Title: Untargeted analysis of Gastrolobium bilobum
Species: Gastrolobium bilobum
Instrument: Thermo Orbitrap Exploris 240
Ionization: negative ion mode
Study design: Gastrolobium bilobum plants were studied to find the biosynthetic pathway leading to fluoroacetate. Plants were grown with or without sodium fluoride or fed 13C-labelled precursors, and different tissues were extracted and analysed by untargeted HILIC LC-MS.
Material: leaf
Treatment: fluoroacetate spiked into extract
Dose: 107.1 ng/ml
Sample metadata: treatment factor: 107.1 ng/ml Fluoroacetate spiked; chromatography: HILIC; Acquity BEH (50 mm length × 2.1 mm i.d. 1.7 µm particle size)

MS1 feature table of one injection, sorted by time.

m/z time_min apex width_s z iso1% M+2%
371.1196 2.06 9.9e4 3 - - -
383.1197 2.06 8.0e4 2 - - -
225.0616 2.06 7.5e4 1 - - -
209.0667 2.06 5.2e5 8 1 10 -
421.1285 2.06 1.0e5 1 - - -
359.1197 2.06 8.7e4 1 - - -
383.0828 2.06 6.9e4 2 - - -
601.1599 2.06 5.9e4 1 - - -
91.0251 2.06 5.8e4 1 - - -
91.0002 2.06 3.7e5 2 - - -
523.0892 2.06 3.0e5 1 1 20 -
509.0207 2.06 8.8e4 1 - - -
342.0742 2.06 6.9e4 1 - - -
591.0765 2.06 6.3e4 1 - - -
320.0923 2.07 3.6e5 1 - - -
305.0126 2.07 1.3e5 3 - - -
478.1498 2.07 8.8e4 1 - - -
504.0191 2.07 4.8e4 1 - - -
186.9342 2.07 8.3e4 1 - - -
143.9520 2.07 9.1e4 1 - - -
471.0758 2.07 8.1e4 2 - - -
129.0193 2.07 4.9e4 2 - - -
477.1466 2.07 5.5e5 1 - - -
188.9416 2.07 2.4e5 1 - - -
482.0369 2.07 2.2e5 1 1 32 -
492.1654 2.07 1.4e5 2 - - -
506.1022 2.07 1.3e5 1 - - -
203.9368 2.07 8.8e4 2 - - -
436.0316 2.07 7.8e4 1 - - -
204.0856 2.07 7.5e4 6 - - -
417.1253 2.07 6.4e4 1 - - -
193.0356 2.07 5.6e4 2 - - -
237.0254 2.07 4.7e4 1 - - -
729.2304 2.08 5.4e5 1 1 27 -
233.9297 2.08 5.1e5 1 - - -
521.1723 2.08 2.9e5 1 1 27 -
173.9262 2.08 2.1e5 1 - - -
550.0245 2.08 1.8e5 2 - - -
642.0357 2.08 1.3e5 2 1 49 -
249.9423 2.08 1.2e5 1 - - -
129.9364 2.08 1.1e5 2 - - -
185.9473 2.08 9.9e4 1 - - -
157.9314 2.08 9.5e4 1 - - -
96.7797 2.08 8.4e4 1 - - -
173.0091 2.08 8.1e4 2 - - -
175.9418 2.08 5.6e4 2 - - -
142.9444 2.08 5.3e4 1 - - -
409.0968 2.08 5.0e4 2 - - -
52.7927 2.08 4.5e4 1 - - -
441.0335 2.08 1.9e5 2 - - -
349.8672 2.08 1.3e5 1 - - -
227.0548 2.08 1.2e5 3 - - -
267.9529 2.08 9.9e4 1 - - -
415.1092 2.08 6.4e4 1 - - -
459.0445 2.08 6.1e4 1 - - -
59.3533 2.08 5.3e4 2 - - -
551.1830 2.08 4.4e5 2 1 24 -
50.5672 2.08 2.6e5 2 - - -
400.0918 2.08 2.6e5 2 1 25 -
59.2419 2.08 2.2e5 2 - - -
227.0603 2.08 9.6e4 3 - - -
441.0056 2.08 7.4e4 1 - - -
146.0346 2.08 5.9e4 4 - - -
431.1405 2.08 2.3e5 2 - - -
439.0071 2.08 8.2e4 1 - - -
487.1082 2.08 5.6e4 1 - - -
719.2022 2.08 5.4e4 1 - - -
401.1301 2.09 4.2e5 1 - - -
355.1251 2.09 7.2e4 1 - - -
93.0079 2.09 5.3e5 13 - - -
547.1883 2.09 1.4e5 1 - - -
469.1174 2.09 1.3e5 1 - - -
418.1205 2.09 1.2e5 1 - - -
138.8601 2.09 6.0e4 2 - - -
419.1404 2.09 5.5e4 1 - - -
99.0088 2.09 5.3e4 11 - - -
359.1196 2.10 5.3e5 1 - - -
427.1070 2.10 3.8e5 1 1 19 -
93.0206 2.10 1.5e5 1 - - -
367.9066 2.10 1.4e5 2 - - -
394.8905 2.10 9.4e4 1 - - -
351.0877 2.10 7.0e4 1 - - -
226.8011 2.10 4.5e4 2 - - -
505.1775 2.10 5.4e5 1 1 22 -
376.1098 2.10 4.2e5 1 1 11 -
281.0878 2.10 2.8e5 1 - - -
313.1140 2.10 2.6e5 1 - - -
349.0908 2.10 1.7e5 1 - - -
182.9989 2.10 8.2e4 1 - - -
395.0183 2.10 5.8e4 2 - - -
435.8941 2.10 5.6e4 1 - - -
248.9604 2.10 2.2e5 2 - - -
180.9731 2.10 1.2e5 2 - - -
129.9758 2.10 1.0e5 1 - - -
349.0760 2.10 8.4e4 1 - - -
477.1040 2.10 4.9e4 1 - - -
218.9649 2.10 4.3e4 1 - - -
157.8718 2.10 5.9e4 4 - - -
300.9196 2.10 5.4e4 2 - - -
225.0616 2.11 2.1e5 1 - - -
145.0619 2.11 1.6e5 1 - - -
213.0493 2.11 1.2e5 1 - - -
189.0405 2.11 8.1e4 6 - - -
281.0366 2.11 7.9e4 1 - - -
357.1038 2.11 6.0e4 1 - - -
215.0328 2.11 5.5e4 1 - - -
327.0311 2.11 2.5e5 3 - - -
197.9632 2.11 1.5e5 1 - - -
316.9478 2.11 1.3e5 2 - - -
371.1197 2.11 1.3e5 1 - - -
326.9034 2.11 1.1e5 2 - - -
249.0148 2.11 5.6e4 2 - - -
288.9546 2.11 1.3e5 3 - - -
293.0490 2.11 4.4e4 1 - - -
68.9959 2.11 1.3e5 3 - - -
207.0510 2.11 1.1e5 4 - - -
182.9778 2.11 9.4e4 6 - - -
405.1013 2.12 5.1e5 4 - - -
313.0308 2.12 8.5e4 1 - - -
273.9787 2.12 1.3e5 6 - - -
194.9886 2.12 6.2e4 3 - - -
57.9757 2.12 4.4e4 2 - - -
245.0338 2.12 4.7e5 1 - - -
318.0807 2.12 4.0e5 1 1 12 -
172.0227 2.12 3.7e5 1 - - -
446.1518 2.12 1.1e5 1 - - -
418.1565 2.12 8.5e4 1 - - -
289.0399 2.12 7.6e4 4 - - -
203.9601 2.12 7.5e4 2 - - -
250.0181 2.12 5.3e4 2 - - -
237.0616 2.12 4.8e4 2 - - -
189.0129 2.12 2.6e5 1 - - -
244.9634 2.12 2.4e5 1 - - -
105.0193 2.12 1.8e5 4 - - -
231.0600 2.12 1.8e5 1 - - -
240.0101 2.12 1.8e5 1 - - -
68.9959 2.12 1.2e5 1 - - -
307.9976 2.12 1.0e5 1 - - -
290.9699 2.12 7.8e4 1 - - -
365.0213 2.12 7.8e4 1 - - -
267.9529 2.12 4.8e4 1 - - -
375.9854 2.13 6.3e4 1 - - -
399.9716 2.13 5.5e4 2 - - -
405.0652 2.13 1.6e5 1 - - -
311.0221 2.13 9.5e4 1 - - -
116.9285 2.13 6.5e4 2 - - -
175.0473 2.13 3.1e5 1 - - -
243.0346 2.13 1.6e5 1 - - -
132.0415 2.13 1.6e5 1 - - -
226.9964 2.13 7.2e4 4 - - -
143.9520 2.13 4.5e4 2 - - -
383.0835 2.13 1.8e5 2 1 18 -
367.1105 2.13 7.8e4 1 - - -
203.9367 2.13 5.4e4 2 - - -
134.0176 2.13 1.3e5 2 - - -
68.9959 2.13 1.1e5 1 - - -
271.9742 2.14 2.7e5 1 - - -
233.9295 2.14 2.1e5 2 - - -
191.0445 2.14 1.6e5 5 - - -
325.0777 2.14 5.4e4 2 - - -
115.0036 2.14 5.0e4 2 - - -
285.0817 2.14 2.7e5 1 - - -
323.1097 2.14 1.2e5 1 - - -
353.0693 2.14 1.1e5 1 - - -
376.0555 2.14 8.0e4 4 - - -
289.0167 2.14 4.7e4 5 - - -
473.1621 2.14 4.3e4 1 - - -
267.0211 2.14 2.7e5 1 - - -
345.0915 2.14 2.4e5 1 - - -
216.0238 2.14 2.3e5 1 - - -
339.9616 2.14 6.1e4 1 - - -
276.9765 2.14 6.1e4 1 - - -
100.9335 2.14 4.7e4 5 - - -
287.0502 2.14 6.3e4 1 - - -
413.0789 2.14 6.0e4 1 - - -
219.0146 2.14 4.8e4 3 - - -
309.0311 2.14 4.8e4 1 - - -
335.0084 2.15 1.1e5 1 - - -
230.9709 2.15 9.1e4 1 - - -
384.9353 2.15 4.6e4 1 - - -
182.9802 2.15 6.8e4 5 - - -
146.9659 2.15 2.7e5 1 - - -
290.9523 2.15 1.1e5 2 - - -
68.9958 2.15 1.1e5 1 - - -
395.0185 2.15 7.3e4 2 - - -
290.9809 2.15 6.4e4 9 - - -
249.0147 2.15 6.2e4 1 - - -
250.0179 2.15 5.0e4 1 - - -
88.0040 2.16 6.0e4 2 - - -
203.9366 2.16 7.4e4 1 - - -
267.9529 2.16 6.3e4 1 - - -
422.9499 2.16 4.8e4 1 - - -
214.0333 2.16 4.3e5 1 - - -
254.0518 2.16 2.7e5 1 - - -
305.0491 2.16 2.6e5 1 - - -
337.0631 2.16 2.4e5 1 - - -
347.0596 2.16 1.3e5 4 - - -
217.9919 2.16 1.3e5 1 - - -
286.9741 2.16 1.2e5 1 - - -
360.0912 2.16 1.2e5 1 - - -
